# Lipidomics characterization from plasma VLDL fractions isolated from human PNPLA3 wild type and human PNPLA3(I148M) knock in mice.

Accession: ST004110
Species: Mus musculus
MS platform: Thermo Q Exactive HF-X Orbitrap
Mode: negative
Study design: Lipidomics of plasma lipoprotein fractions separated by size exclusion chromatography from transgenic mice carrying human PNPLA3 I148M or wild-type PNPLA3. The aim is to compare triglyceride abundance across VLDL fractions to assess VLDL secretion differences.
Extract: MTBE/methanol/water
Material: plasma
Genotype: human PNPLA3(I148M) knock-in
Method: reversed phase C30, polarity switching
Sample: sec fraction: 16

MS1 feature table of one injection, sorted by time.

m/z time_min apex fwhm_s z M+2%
247.796 23.38 9.9e4 21 - -
472.936 23.38 9.1e4 7 - -
514.921 23.38 7.7e4 21 - -
228.982 23.38 5.6e4 8 - -
440.420 23.40 1.0e5 7 - -
710.650 23.40 8.2e4 13 - -
691.698 23.41 1.0e5 6 - -
224.853 23.42 1.8e5 37 - -
311.169 23.42 1.5e5 27 - -
468.450 23.42 1.0e5 11 - -
327.093 23.42 6.7e4 11 - -
656.948 23.42 6.2e4 5 - -
570.890 23.44 8.9e4 8 - -
378.918 23.44 8.8e4 15 - -
300.976 23.44 6.3e4 11 - -
248.730 23.45 1.3e5 28 - -
346.872 23.47 1.2e5 4 - -
702.587 23.47 1.1e5 13 - -
427.156 23.47 9.6e4 9 - -
264.934 23.48 1.2e5 10 - -
257.940 23.48 9.8e4 23 - -
301.524 23.48 7.8e4 14 - -
394.976 23.50 7.1e4 5 - -
219.109 23.50 5.6e4 4 - -
522.910 23.51 7.2e4 7 - -
285.967 23.53 7.8e4 7 - -
400.109 23.53 7.3e4 14 - -
737.581 23.54 8.6e4 27 - -
429.136 23.54 8.4e4 13 - -
202.918 23.54 7.8e4 7 - -
529.471 23.54 7.3e4 8 - -
467.948 23.56 9.4e4 35 - -
724.689 23.56 6.1e4 5 - -
250.964 23.57 1.1e5 8 - -
236.930 23.57 9.9e4 30 - -
375.164 23.57 8.0e4 11 - -
286.116 23.59 9.9e4 34 - -
294.953 23.59 8.3e4 13 - -
225.897 23.59 7.4e4 7 - -
317.966 23.60 1.1e5 36 - -
